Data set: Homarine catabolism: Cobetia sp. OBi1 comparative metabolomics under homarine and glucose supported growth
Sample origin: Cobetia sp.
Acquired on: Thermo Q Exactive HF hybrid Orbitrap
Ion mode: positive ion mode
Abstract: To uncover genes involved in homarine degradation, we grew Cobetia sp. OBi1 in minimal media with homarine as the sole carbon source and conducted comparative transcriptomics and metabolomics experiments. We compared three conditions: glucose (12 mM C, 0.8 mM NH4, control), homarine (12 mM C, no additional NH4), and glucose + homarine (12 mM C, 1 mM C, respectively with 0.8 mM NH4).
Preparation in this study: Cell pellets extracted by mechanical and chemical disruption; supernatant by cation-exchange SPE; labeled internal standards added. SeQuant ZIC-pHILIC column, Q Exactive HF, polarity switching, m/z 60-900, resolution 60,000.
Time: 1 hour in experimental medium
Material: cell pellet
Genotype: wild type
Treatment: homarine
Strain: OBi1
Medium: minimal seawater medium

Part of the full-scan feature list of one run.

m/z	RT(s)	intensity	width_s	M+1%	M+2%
365.915	462	8.6e3	17	-	-
227.028	462	8.0e3	6	-	-
286.212	462	7.7e3	19	-	-
504.795	464	9.4e3	10	-	-
605.744	465	2.7e4	29	-	-
140.146	465	1.3e4	21	-	-
607.742	466	1.8e4	26	-	-
137.130	466	1.7e4	18	-	-
123.080	466	1.0e4	10	-	-
138.136	467	6.4e4	18	-	-
107.061	467	4.6e4	26	-	-
220.118	467	4.3e4	19	-	-
84.056	467	3.5e4	23	-	-
603.746	467	2.1e4	25	-	-
134.096	467	1.9e4	14	-	-
233.112	467	1.8e4	31	-	-
148.112	467	1.5e4	17	-	-
260.150	467	1.1e4	47	-	-
220.170	467	1.0e4	23	-	-
105.070	467	9.1e3	7	-	-
96.056	468	8.4e4	12	-	-
93.138	468	5.8e4	24	-	-
99.056	468	4.8e4	156	-	-
120.056	468	4.2e4	8	-	-
97.040	468	4.2e4	100	-	-
123.055	468	3.5e4	40	-	-
153.066	468	2.8e4	15	-	-
85.051	468	2.5e4	13	-	-
106.066	468	2.3e4	10	-	-
120.081	468	2.1e4	13	-	-
92.131	468	1.8e4	15	-	-
117.102	468	1.3e4	104	-	-
158.137	468	9.8e3	42	-	-
272.143	468	9.8e3	43	-	-
202.217	468	8.1e3	22	-	-
153.102	468	7.9e3	18	-	-
158.097	468	7.5e3	28	-	-
312.888	469	2.1e4	26	-	-
139.988	469	1.9e4	96	-	-
140.082	469	1.1e4	88	-	-
226.053	469	1.0e4	25	-	-
120.066	469	8.3e3	34	-	-
110.097	469	8.1e3	54	-	-
197.040	470	4.9e4	53	-	-
199.038	470	4.8e4	55	-	-
145.069	470	1.2e4	26	-	-
304.187	470	1.1e4	22	-	-
609.739	470	8.6e3	19	-	-
107.090	470	8.2e3	17	-	-
217.089	470	8.1e3	24	-	-
198.113	470	7.8e3	13	-	-
242.223	471	2.4e4	76	-	-
210.058	471	1.1e4	78	-	-
128.082	471	1.0e4	82	-	-
216.095	471	8.1e3	21	-	-
98.060	472	5.6e4	25	-	-
447.347	472	1.2e4	69	-	-
115.076	472	8.8e3	25	-	-
85.040	473	9.2e3	30	-	-
127.123	473	8.9e3	48	-	-
152.107	473	7.7e3	14	-	-
138.969	476	1.2e4	76	-	-
123.081	477	1.3e4	15	-	-
92.071	477	1.2e4	62	-	-
151.097	477	1.1e4	83	-	-
312.229	479	8.3e3	44	-	-
226.180	481	1.0e4	46	-	-
193.095	481	8.5e3	21	-	-
182.165	484	8.6e4	160	-	-
227.980	484	8.1e3	21	-	-
141.983	484	8.1e3	42	-	-
159.076	485	1.7e4	19	-	-
164.092	485	1.2e4	43	-	-
151.012	486	1.1e4	30	-	-
84.045	486	9.7e3	38	-	-
142.086	488	1.5e4	103	-	-
229.199	488	1.1e4	84	-	-
123.041	489	5.0e4	70	-	-
398.994	489	2.3e4	25	-	-
142.869	489	1.4e4	27	-	-
267.155	489	1.4e4	30	-	-
357.099	489	9.4e3	43	-	-
239.149	489	8.6e3	15	-	-
222.097	490	1.6e4	44	-	-
310.044	490	1.1e4	34	-	-
709.515	490	7.6e3	9	-	-
400.992	491	1.0e4	27	-	-
63.064	491	8.0e3	8	-	-
509.160	492	2.2e4	10	-	-
369.981	492	2.1e4	15	-	-
368.098	492	1.9e4	48	-	-
129.139	492	1.4e4	70	-	-
183.149	492	1.1e4	84	-	-
154.134	492	1.1e4	48	-	-
140.011	492	1.0e4	21	-	-
354.939	492	8.4e3	9	-	-
141.051	492	8.2e3	29	-	-
288.253	492	7.7e3	12	-	-
455.181	493	3.5e4	14	21	-
115.042	493	3.3e4	14	-	-
302.146	493	2.3e4	14	-	-
247.084	493	2.2e4	14	-	-
494.074	493	1.7e4	16	-	-
477.163	493	1.5e4	12	-	-
130.967	493	1.2e4	27	-	-
181.997	493	1.1e4	41	-	-
145.979	493	1.1e4	43	-	-
113.048	494	4.1e4	14	-	-
282.049	494	3.4e4	15	-	-
94.040	494	2.4e4	16	-	-
367.983	494	2.1e4	14	-	-
139.018	494	2.0e4	69	-	-
245.090	494	1.8e4	13	-	-
120.091	494	1.8e4	124	-	-
119.084	494	1.6e4	30	-	-
109.081	494	1.0e4	12	-	-
207.124	494	1.0e4	92	-	-
136.971	494	9.9e3	80	-	-
208.181	494	8.9e3	46	-	-
251.223	494	8.8e3	45	-	-
482.405	494	8.3e3	10	-	-
208.170	494	7.9e3	16	-	-
117.139	494	7.8e3	48	-	-
164.067	495	5.8e4	97	-	-
140.126	495	2.7e4	165	-	-
140.986	495	9.2e3	38	-	-
202.217	495	8.6e3	35	-	-
147.076	495	7.6e3	14	-	-
157.170	496	2.5e4	91	-	-
149.971	496	1.4e4	41	-	-
156.138	496	1.0e4	56	-	-
337.983	496	9.7e3	37	-	-
340.268	496	7.8e3	29	-	-
180.982	497	1.0e4	77	-	-
145.080	497	9.1e3	69	-	-
289.096	498	1.5e4	14	-	-
108.057	498	8.5e3	37	-	-
318.300	498	7.9e3	20	-	-
291.272	498	7.7e3	12	-	-
395.142	499	3.3e4	12	-	-
204.087	499	3.2e4	44	-	-
162.112	499	2.8e4	16	-	-
134.081	499	1.4e4	47	-	-
235.081	499	1.3e4	38	-	-
140.871	499	1.2e4	43	-	-
173.129	499	1.1e4	91	-	-
315.158	499	1.0e4	32	-	-
172.095	499	9.8e3	46	-	-
114.066	499	9.6e3	81	-	-
166.098	499	9.4e3	11	-	-
243.207	499	8.4e3	64	-	-
420.122	500	1.7e4	13	-	-
93.022	500	1.3e4	72	-	-
335.985	500	1.2e4	16	-	-
198.112	500	8.2e3	26	-	-
60.058	502	2.5e4	26	-	-
190.013	502	1.2e4	14	-	-
68.050	503	8.9e3	42	-	-
328.085	504	2.2e4	11	-	-
179.024	504	2.1e4	13	-	-
133.063	504	1.4e4	51	-	-
226.128	504	1.3e4	14	-	-
218.063	504	1.1e4	13	-	-
171.049	504	1.1e4	65	-	-
376.117	504	8.8e3	9	-	-
275.124	504	8.6e3	9	-	-
137.046	504	8.6e3	28	-	-
288.253	504	8.2e3	15	-	-
258.117	505	6.4e4	14	-	-
193.010	505	6.3e4	13	-	-
276.128	505	5.2e4	8	-	-
331.083	505	4.3e4	11	-	-
309.101	505	3.8e4	10	-	-
190.050	505	3.0e4	141	-	-
216.107	505	2.6e4	13	-	-
135.030	505	2.6e4	16	-	-
228.143	505	2.6e4	16	-	-
242.123	505	2.5e4	14	-	-
176.092	505	2.5e4	34	-	-
313.143	505	2.3e4	132	-	-
255.120	505	1.7e4	14	-	-
306.103	505	1.7e4	11	-	-
213.108	505	1.7e4	16	-	-
202.100	505	1.6e4	12	-	-
79.125	505	1.5e4	22	-	-
146.092	505	1.4e4	16	-	-
336.326	505	1.1e4	46	-	-
208.181	505	1.1e4	12	-	-
176.039	505	1.1e4	8	-	-
234.185	505	1.0e4	29	-	-
132.056	505	9.9e3	79	-	-
289.176	505	9.7e3	65	-	-
313.176	505	7.7e3	15	-	-
228.196	507	6.9e4	188	-	-
113.033	507	6.8e4	16	-	-
125.130	507	5.2e4	24	-	-
153.054	507	4.6e4	16	-	-
156.045	507	2.5e4	16	-	-
117.114	507	2.1e4	20	-	-
131.043	507	2.0e4	14	-	-
